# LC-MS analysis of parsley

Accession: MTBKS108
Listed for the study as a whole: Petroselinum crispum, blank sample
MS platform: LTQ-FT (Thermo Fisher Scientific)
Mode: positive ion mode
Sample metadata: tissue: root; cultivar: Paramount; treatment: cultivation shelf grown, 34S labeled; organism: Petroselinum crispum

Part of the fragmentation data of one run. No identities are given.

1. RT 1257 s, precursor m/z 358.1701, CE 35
minor	132.9538 179.1290 180.0836 205.1690 213.0499 214.9001 256.1362 271.7931 306.8437 324.0715 340.2789
major	271.1072 288.8709 294.1144 294.9219 295.9855 296.9234 316.2043 324.8907 337.4048 342.1294 342.9429

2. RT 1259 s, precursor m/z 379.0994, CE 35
minor	129.1628 134.0222 214.1614 249.0901 276.7120 289.1335 295.0671 305.1973 313.9027 319.0535 331.0182 332.3975 333.3714 335.0156 341.0493 343.1507 348.9655 360.3820 363.3310 369.3517
major	247.1346 361.0817

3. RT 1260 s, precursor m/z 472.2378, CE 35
minor	173.9272 186.1063 211.1848 221.1384 238.0231 241.1548 251.2443 258.2892 259.1805 273.2438 281.3193 291.0192 356.1819 380.1602 407.6586 426.2110 455.3269
major	264.0900 295.0508 339.8397 368.1448 454.3025

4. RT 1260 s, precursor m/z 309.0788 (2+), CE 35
minor	179.0536 181.1054 245.1809 262.8063 276.7232 278.2646 357.1191 360.2170 385.0592 413.1985 470.3115 486.2628 489.3122 542.2133
major	130.0279 244.5630 271.5057 277.5734 299.8164 300.6907 359.1024 488.1504

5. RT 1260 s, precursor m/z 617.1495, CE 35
minor	413.2196 470.1821 542.2420
major	359.1273 488.1562 599.2388

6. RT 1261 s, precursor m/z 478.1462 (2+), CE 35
minor	617.2442
major	308.3535 309.1550

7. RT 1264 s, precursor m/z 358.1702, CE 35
minor	114.9445 150.0086 162.9578 178.8572 208.9821 226.0232 258.0250 340.1292
major	258.9201 294.8634 340.8995

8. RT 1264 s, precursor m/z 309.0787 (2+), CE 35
minor	179.0920 243.6557 245.1912 270.6951 276.7274 278.1996 301.2215 357.1716 360.1698 384.9901 413.1931 486.2788 489.1184 542.2455
major	130.0300 244.5789 271.6151 277.5647 299.8010 300.6093 359.0711 488.1111

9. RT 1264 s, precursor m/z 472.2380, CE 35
minor	145.0383 174.1869 208.2397 221.1140 228.1024 251.1319 251.9783 259.1316 278.6957 284.3493 310.0279 339.9894 360.4348 395.3318 408.8376 426.4122 427.2430 453.0632 454.0757
major	264.1261 295.0275 368.1118

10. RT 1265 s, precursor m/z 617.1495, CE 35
minor	357.2553 413.1785 470.1535 542.2756
major	359.0952 488.2325 599.3100

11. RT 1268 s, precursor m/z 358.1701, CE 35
minor	114.9713 150.0894 162.9804 208.9663 226.0701 240.9532 257.9361 294.1597 339.9201
major	258.8804 294.9534 340.8214

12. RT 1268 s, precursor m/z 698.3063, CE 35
major	397.2569 533.3782 535.9966 566.0326

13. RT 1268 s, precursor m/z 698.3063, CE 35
minor	678.6612
major	368.9198 566.6024 600.9354 602.2383 671.8240

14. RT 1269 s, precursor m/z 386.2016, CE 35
minor	149.0404 172.7925 178.2059 182.0503 194.2480 209.1632 224.1032 253.0680 253.9949 276.0419 321.8082 342.2144 356.0748 358.2295 364.7376 365.9191
major	115.0722 239.0013 294.2441 295.0328 367.8850 376.6671

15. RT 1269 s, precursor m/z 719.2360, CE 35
major	365.1853 379.3344 394.8609 407.3153 484.5657 498.3389 587.7410 604.3084 658.5750 665.6469 701.3042

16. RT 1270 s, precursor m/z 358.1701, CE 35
minor	115.0023 150.0753 162.9493 178.8694 208.8131 226.1127 258.0061 340.0667
major	258.7783 294.8848 340.7792

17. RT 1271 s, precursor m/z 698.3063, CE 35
major	279.2637 330.0786 358.2197 376.2402 414.7993 446.0700 469.4536 476.6990 564.9699 600.2479

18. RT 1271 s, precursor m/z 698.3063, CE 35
major	527.3488 564.0090 594.9927

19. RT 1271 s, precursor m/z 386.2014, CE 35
minor	134.0716 145.0416 164.9607 185.9785 209.2115 223.8461 253.0744 255.2165 262.3191 310.1322 312.7123 321.1789 324.7466 332.0003 340.2855 369.2323 376.9254
major	115.0443 258.7284 295.0768 368.1064

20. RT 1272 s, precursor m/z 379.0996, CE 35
minor	193.1472 201.0213 215.8978 236.9684 264.9391 267.3126 277.1154 289.1976 298.9878 305.0059 313.2839 313.9517 343.2487 343.9141 348.0394 350.9823 360.2615 363.3165 369.2532 370.0418
major	247.1451 360.9554

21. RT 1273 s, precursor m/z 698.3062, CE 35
minor	597.0478
major	474.4072 536.6674

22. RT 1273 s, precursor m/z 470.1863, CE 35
minor	165.2019 230.2869 244.0728 259.1896 262.3208 292.1641 308.1293 319.9845 322.8891 336.3151 339.8680 380.0415 403.1871 405.3988 423.1905 426.0219 447.1550 452.1172
major	290.0682 294.9883 337.9434 424.2216

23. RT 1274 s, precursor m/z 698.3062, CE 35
major	222.2440 315.2648 398.1309 518.3289

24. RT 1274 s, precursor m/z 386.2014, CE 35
minor	126.9002 133.1709 178.2211 228.1521 239.1091 251.1882 256.9223 266.2480 295.9658 314.3855 318.0663 326.3069 338.9690 340.0969 342.2077 350.7794 366.2056
major	114.9155 209.0372 258.9252 294.9616 368.0522

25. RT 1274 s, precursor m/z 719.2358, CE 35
minor	511.0447
major	313.2828 329.2217 585.3163 587.2465

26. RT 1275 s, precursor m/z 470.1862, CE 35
minor	162.9117 260.9527 276.1111 292.2150 299.8535 305.8939 321.2605 322.0471 335.0853 336.2189 340.6620 342.0405 360.1726 378.1438 382.6574 421.7003 451.3433
major	258.9619 261.7639 294.8710 337.9033 424.1579

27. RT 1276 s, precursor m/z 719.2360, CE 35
major	365.1381 552.7750 587.1492

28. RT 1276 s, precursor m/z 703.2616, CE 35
minor	588.6220 686.3079
major	363.2542 479.2993 495.1572 511.5245 531.6398 541.1138 555.4708 574.2905 611.7234 638.6903

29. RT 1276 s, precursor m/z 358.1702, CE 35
minor	114.9053 130.0717 178.9216 209.9173 211.2263 213.1350 215.0181 238.9517 271.1551 293.2505 302.0590 312.7322 313.3688
major	208.8479 258.7911 259.7784 294.1478 294.8923 296.0532 340.0185 340.9547 342.0161

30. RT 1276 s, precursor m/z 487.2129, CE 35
minor	222.2095 259.1176 309.1283 318.7385 399.4080 410.1372 425.1024 443.4766 460.2226 467.2798 469.3354 470.2934
major	146.9921 257.1115 277.2065 307.0101 358.0635 365.1078 382.9035 411.0835 441.1817 463.9075

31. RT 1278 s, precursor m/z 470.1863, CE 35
minor	208.9653 219.0810 257.0834 258.9881 276.2309 292.0932 294.8737 305.7191 321.8624 334.0083 340.0269 340.9964 360.2625 363.7209 377.0077 378.0683 381.7498 395.1764 452.2921
major	261.8011 337.8912 424.1385

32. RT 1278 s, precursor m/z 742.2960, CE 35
major	401.8358 549.8130 600.2457 667.0847 724.4250

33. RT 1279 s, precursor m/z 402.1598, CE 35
minor	162.9770 208.8011 302.9880 320.1534
major	321.0051 338.8259

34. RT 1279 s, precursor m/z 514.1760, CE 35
minor	162.8569 291.2024 292.0052 302.9864 305.7891 320.1158 366.3953 382.8801 384.8367 450.1053 493.9346
major	320.9777 337.9553 339.0320 467.4507 468.0568

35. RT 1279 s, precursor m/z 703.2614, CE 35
minor	300.9959 441.3651 476.9937
major	362.2640 365.2603 521.4022 527.1712 532.6943 684.9966

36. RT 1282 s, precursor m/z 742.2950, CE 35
major	439.3357 534.3474 579.5229 580.2289 644.2322

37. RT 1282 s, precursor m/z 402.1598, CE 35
minor	162.9414 208.7939 303.0613 320.2249 356.1891 383.9650 384.8188
major	320.9524 338.8390

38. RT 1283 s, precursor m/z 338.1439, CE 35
minor	162.8748 208.8430
major	130.0516 292.0167

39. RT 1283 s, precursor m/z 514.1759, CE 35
minor	162.9995 284.8609 302.8453 305.9196 319.8445 384.3959 385.1112
major	291.9544 320.8774 338.0549 338.9817 467.9786

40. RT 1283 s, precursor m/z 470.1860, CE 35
minor	221.0014 251.1433 277.0033 289.1170 322.9781 335.1301 379.1977 407.2932
major	425.0144

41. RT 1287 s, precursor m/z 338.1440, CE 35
minor	162.8625 208.8120
major	130.0408 291.8747

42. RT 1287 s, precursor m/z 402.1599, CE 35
minor	163.0955 208.9482 302.9360 384.0527 384.8146
major	320.8271 338.8518

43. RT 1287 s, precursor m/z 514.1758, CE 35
minor	162.8677 208.9196 291.9239 302.9376 384.1910 385.0513
major	320.8493 338.0703 339.0549 467.9321

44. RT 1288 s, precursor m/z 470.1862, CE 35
minor	276.0007 276.9706 289.1110 335.1507 338.8647 347.0069 361.2435 366.7487 378.1873 379.1703 406.0644 407.1544
major	323.0838 424.6728 425.2777

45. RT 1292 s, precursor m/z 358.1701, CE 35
minor	114.9425 149.9688 162.9170 208.9216 226.0479 241.0107 258.0974 338.8361 339.9386
major	258.9233 294.2659 295.0450 340.8295

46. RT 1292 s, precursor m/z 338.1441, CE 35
minor	162.9482 208.8353
major	129.9579 291.8377

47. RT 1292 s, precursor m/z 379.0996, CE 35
minor	169.0157 170.0827 182.2367 255.0275 264.1020 264.7692 283.1698 291.1031 302.1913 307.1531 318.8475 343.1460
major	247.0931 276.0294 276.9826 289.2048 301.1210 312.1700 313.1127 320.9128 331.0486 361.2794

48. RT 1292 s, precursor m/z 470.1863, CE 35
minor	251.2121 263.0374 275.8579 277.0558 289.1100 301.1293 322.9801 335.1115 379.0710 389.2217 407.1871 424.1459
major	425.1328

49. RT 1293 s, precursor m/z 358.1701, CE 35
minor	150.0146 162.9148 179.1462 208.9680 215.0537 225.9769 254.8423 260.1119 313.1201 339.7306 342.0212
major	294.1098 294.9542 296.0093 341.3237

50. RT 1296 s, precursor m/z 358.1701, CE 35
minor	115.0149 162.9642 178.9480 208.9009 226.0406 257.7940 340.1064
major	258.8601 294.8735 340.8985

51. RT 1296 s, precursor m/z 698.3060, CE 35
minor	301.3473
major	367.4272 423.2244 486.2307 497.7103 516.6097 517.7574 616.9204

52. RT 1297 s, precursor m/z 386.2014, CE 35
minor	178.0559 194.9835 208.9566 239.0670 241.1139 242.1743 250.8051 260.7808 273.1660 277.3456 282.2807 293.8480 327.9116 340.7197 342.9043 358.3195 366.0265 367.8385 379.4374
major	115.0207 258.9581 294.9098

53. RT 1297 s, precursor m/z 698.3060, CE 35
major	370.2818 373.2775 425.7408 441.0316 464.0754 492.9828 499.1600 563.0613 570.3008 653.2131 653.9245 682.0795

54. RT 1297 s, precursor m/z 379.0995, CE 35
minor	201.1860 234.0625 234.8489 274.0903 295.2597 301.0725 303.2238 305.1654 317.8278 321.0794 331.1984 343.3173 349.2818 351.0839 360.3380 370.7073
major	247.0301 272.0864 276.2160 277.0363 361.2303 370.0995

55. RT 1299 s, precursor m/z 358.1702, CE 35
minor	115.0010 150.0865 162.8384 178.8531 208.8992 226.0819 240.9781 257.7128 339.8052
major	258.8240 294.3425 295.0542 340.8137

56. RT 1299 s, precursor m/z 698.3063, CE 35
minor	594.0538
major	529.6774 549.9064

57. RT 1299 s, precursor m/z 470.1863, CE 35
minor	261.9223 276.1118 322.0161 335.8803 337.9554 360.1346 388.1144
major	378.0578 424.0605

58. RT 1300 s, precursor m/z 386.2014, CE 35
minor	133.1127 161.1398 178.1368 179.2294 207.2486 208.8365 213.1275 238.1407 269.9282 302.1658 304.2304 321.7200 324.0919 332.4064 340.7082 341.9039 350.7552 366.9334 367.9230 371.1191
major	295.0192 368.8746

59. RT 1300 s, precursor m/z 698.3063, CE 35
major	261.0220 444.8219 463.7245 490.8204 507.1198 510.9071 519.0195 601.2019 653.2463 654.0123 682.4473

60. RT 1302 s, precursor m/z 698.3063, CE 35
major	339.3001 522.6074 528.2681 563.4865

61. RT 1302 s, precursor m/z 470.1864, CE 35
minor	261.9174 275.9917 322.1649 335.8959 337.9500 360.0995 388.0045
major	378.0869 424.0810

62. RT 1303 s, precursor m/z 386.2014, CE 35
minor	116.9385 139.1267 160.8388 190.2125 209.0358 252.0554 254.2165 277.0308 281.7105 290.1984 311.3495 324.3317 341.1956 342.1164 350.2664 362.8419 367.3697 368.2679
major	115.0671 258.7524 294.9716 340.2085

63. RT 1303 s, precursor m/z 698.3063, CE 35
minor	567.1326
major	469.5535 508.5317 557.0480 603.3028 653.5681
